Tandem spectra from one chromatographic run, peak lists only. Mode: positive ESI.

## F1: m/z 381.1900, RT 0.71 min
297.144 100
201.123 16
327.155 11
173.128 11
210.112 10
86.096 10
345.166 8
132.102 7
219.134 7
251.139 6
363.176 5
138.055 5
281.149 4
155.118 4
309.143 4
183.113 3
279.134 3

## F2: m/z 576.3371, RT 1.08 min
348.190 100
251.136 27
138.052 15
233.126 4
235.105 4

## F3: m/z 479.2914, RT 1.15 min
251.137 100
154.084 12
138.053 12
395.197 7
86.096 3

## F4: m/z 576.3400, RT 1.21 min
348.190 100
251.136 27
138.052 15
233.126 4
235.105 4

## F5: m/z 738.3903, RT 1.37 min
413.189 100
251.136 16
348.190 15
293.146 8
377.169 8
138.052 8
316.136 7
270.130 5
510.242 5
196.094 3

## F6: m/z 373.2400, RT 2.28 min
86.096 100
242.150 38
131.118 23
225.123 11
197.128 8
208.097 6
243.134 6
132.102 5
245.186 4
84.044 4
260.160 4
101.071 4
196.144 3
157.133 3

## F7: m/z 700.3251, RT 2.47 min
454.233 100
164.107 36
261.159 33
502.254 29
230.138 27
484.241 26
263.138 22
213.124 21
86.096 19
194.118 18
212.128 17
664.300 12
392.190 10
326.205 5
183.150 5
341.148 5
152.070 5
291.169 5
312.191 5
309.180 5
376.222 5
289.154 5
211.144 4
98.060 4
215.139 4
81.033 4
84.045 3
682.317 3
354.435 3
317.147 3

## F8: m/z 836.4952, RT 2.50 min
438.239 100
204.102 50
292.201 44
147.044 34
275.176 13
221.128 9
86.096 9
274.191 7
461.273 6
203.117 5
421.212 5

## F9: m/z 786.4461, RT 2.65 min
584.345 100
471.260 59
136.076 54
183.149 51
261.123 46
233.129 44
358.175 44
211.144 39
86.097 36
556.351 34
203.101 31
443.264 29
374.208 28
308.195 18
673.354 16
98.060 16
126.055 9
195.113 8
213.124 8
177.053 6
330.180 5
525.021 4
290.866 4
155.940 4
162.055 3

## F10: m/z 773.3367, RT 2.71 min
147.044 100
773.338 41
204.102 41
146.060 24
292.201 13
438.239 10
119.049 9
174.055 8
203.117 7
627.304 7
274.191 6
275.174 6
91.054 3
192.065 3
221.128 3
610.271 3

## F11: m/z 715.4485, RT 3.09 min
489.270 100
233.128 24
136.076 20
261.123 17
392.217 16
86.096 14
126.055 10
295.164 10
376.188 9
98.060 8
261.158 8
631.311 8
230.138 8
164.107 7
279.133 6
661.322 6
212.128 5
194.117 5
291.169 5
309.179 5
213.123 5
199.181 5
358.177 5
679.330 4

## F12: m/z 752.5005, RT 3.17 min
229.155 100
298.175 91
211.144 77
183.149 71
526.323 59
86.096 39
316.186 35
280.165 31
185.092 25
524.344 22
227.175 19
157.097 18
199.181 18
201.124 14
411.260 13
393.249 12
324.228 11
506.334 10
263.137 8
508.311 4
167.082 4

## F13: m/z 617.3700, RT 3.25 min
86.096 100
263.139 91
242.150 40
229.154 25
327.239 9
376.224 7
197.129 6
355.233 4
214.156 4
120.081 3

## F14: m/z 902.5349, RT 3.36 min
902.533 100
447.191 13
478.202 13
477.201 13
789.446 12
448.193 10
559.359 8
646.395 7
692.393 3
207.066 3
435.222 2
641.744 2
244.047 2
146.059 2
193.930 2
177.092 1

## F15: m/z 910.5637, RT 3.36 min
86.096 100
298.175 49
229.155 49
211.144 41
183.149 36
526.321 33
272.160 32
177.054 30
316.186 25
157.097 18
279.168 17
280.166 8
185.091 8
178.058 7
145.029 7
160.818 6
682.405 6
664.416 6
228.170 6
201.122 6
238.119 6
456.214 5
504.064 5
478.201 5
127.933 4

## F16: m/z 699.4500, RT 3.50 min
263.139 100
211.144 54
183.149 42
86.097 32
324.229 28
227.175 9
437.312 8
229.156 8
409.317 7
473.277 6
199.181 6
495.990 5
116.071 5
216.258 4
261.159 4
149.916 4
239.090 4
77.888 4

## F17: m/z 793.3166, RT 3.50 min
177.055 100
279.170 33
145.028 18
455.217 15
86.096 9
229.154 8

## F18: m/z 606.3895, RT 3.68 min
276.144 100
258.133 60
230.138 49
86.097 30
212.128 19
132.102 12
294.152 8
534.340 7
410.802 6
330.230 6
248.150 6
164.107 6
379.223 6
552.341 6
83.899 6
194.118 5

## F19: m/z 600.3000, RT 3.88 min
453.242 100
282.152 25
384.172 17
350.214 14
270.103 10
368.225 10
242.120 7
275.200 6
168.084 6
231.044 5
525.264 5
81.070 5
600.293 5
264.142 4
385.179 4
93.070 4
344.140 4
95.086 4
333.188 4
216.056 3

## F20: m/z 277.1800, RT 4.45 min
172.097 100
87.044 56
277.178 11
86.060 4
93.070 4
171.044 3

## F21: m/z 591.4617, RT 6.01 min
591.466 100
335.219 23
479.263 6
193.049 5
507.256 4
136.137 3
490.916 3
205.068 3
183.927 3
77.095 3
76.904 2

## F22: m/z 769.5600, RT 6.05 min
334.165 100
352.175 100
288.160 43
316.155 39
306.170 27
270.150 26
242.154 23
408.237 20
260.164 9
184.074 9
289.142 8
226.123 7
688.832 6
261.147 6
277.330 6
266.180 6
78.108 5

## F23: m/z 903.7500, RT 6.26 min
81.070 100
95.086 37
623.504 26
124.957 19

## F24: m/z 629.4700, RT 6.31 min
629.475 100
349.235 46
249.146 14
209.114 2
347.220 2

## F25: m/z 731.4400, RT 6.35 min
602.517 100
156.964 83
475.218 67
325.211 26
301.212 23
239.091 19
81.070 18
453.241 18
196.996 17
148.015 15
94.963 15
247.981 14
82.076 13

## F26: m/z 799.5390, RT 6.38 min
799.534 100
731.456 29
519.288 20
521.307 5
345.168 3
475.212 3
85.028 2
281.768 2
175.179 2
233.208 2
76.078 2

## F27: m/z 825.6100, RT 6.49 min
352.176 100
334.164 71
288.159 21
242.153 11
306.170 11
316.153 10
270.148 9
243.138 7
591.899 5
208.227 5

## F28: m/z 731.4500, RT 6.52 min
731.458 100
156.964 25
475.217 22
602.520 16
301.210 15
453.237 15
325.209 8
451.218 6
615.307 4
700.380 4
266.254 4
95.085 3
119.011 3

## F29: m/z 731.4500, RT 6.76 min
731.459 100
156.963 17
602.518 17
475.218 14
453.237 12
325.212 10
301.211 5
451.220 5
196.995 5
503.940 3
124.139 2

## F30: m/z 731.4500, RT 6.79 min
731.460 100
475.219 19
156.964 17
602.522 15
325.210 6
124.938 5
301.210 5
196.995 5
451.223 4
141.156 3
666.566 3
682.667 3
537.285 3
152.185 3
165.010 3
95.085 2
77.921 2
111.136 2

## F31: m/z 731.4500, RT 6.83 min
731.460 100
602.521 21
156.963 18
475.219 17
301.210 16
453.238 13
325.211 5
451.218 4
151.950 3
662.177 3
96.856 3
124.937 3
419.194 3
114.017 3
183.235 3
77.103 3

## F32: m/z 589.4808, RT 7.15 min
589.479 100
333.239 15
519.804 3
338.687 2
231.937 2
327.951 2

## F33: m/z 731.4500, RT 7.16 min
731.460 100
156.964 24
602.526 19
475.220 18
301.211 12
453.239 11
325.211 11
196.995 4
95.085 4
451.219 4
124.937 3
268.964 3
120.061 3

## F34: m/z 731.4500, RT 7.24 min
731.460 100
602.523 18
156.964 14
453.235 14
475.219 14
301.212 9
325.211 8
451.222 8
124.937 4
429.240 4
489.923 2
196.995 2
391.409 2
81.070 2

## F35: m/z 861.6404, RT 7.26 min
861.644 100
521.308 27
581.403 11
399.966 9
792.256 9
505.234 7
105.992 6
76.043 5

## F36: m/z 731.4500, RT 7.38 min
731.459 100
602.518 22
156.964 20
325.212 12
301.211 12
196.994 7
453.237 6
475.218 6
124.938 5
451.218 4
488.689 3
429.240 3
183.946 3
352.706 3
95.085 3

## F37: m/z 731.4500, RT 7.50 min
731.460 100
602.522 20
475.217 16
156.964 16
453.237 11
325.212 6
301.211 6
451.217 5
619.469 5
196.996 4
711.254 4
727.923 3
396.014 3
509.918 3
124.939 3
233.938 3
80.059 2
95.085 2

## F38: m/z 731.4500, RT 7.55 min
731.460 100
475.217 22
156.964 22
301.212 17
602.521 17
453.237 7
134.981 5
429.237 4
95.085 4
178.912 3
412.797 3
270.026 3
89.896 3

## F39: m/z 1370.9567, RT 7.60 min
495.265 100
663.454 85
551.327 52
607.391 52
439.203 47
383.141 18
708.510 6
664.455 6
496.271 5
327.079 4

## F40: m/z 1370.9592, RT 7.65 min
495.266 100
663.453 65
664.457 64
496.268 55
607.392 55
551.328 53
439.204 48
608.395 33
552.330 27
383.140 21
440.205 17
709.506 9
597.484 4
384.144 4
327.077 3
665.447 3

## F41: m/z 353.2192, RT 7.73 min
230.140 100
148.087 19
124.087 14
83.060 4

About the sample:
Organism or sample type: Zea mays, Bacillus subtilis
Acquired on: Q-Exactive
Study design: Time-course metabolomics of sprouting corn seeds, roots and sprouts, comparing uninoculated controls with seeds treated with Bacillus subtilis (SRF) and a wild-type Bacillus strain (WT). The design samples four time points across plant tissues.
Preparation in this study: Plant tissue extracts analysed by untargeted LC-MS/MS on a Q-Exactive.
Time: time point T3
Material: seed
Data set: Corn Time Laps II
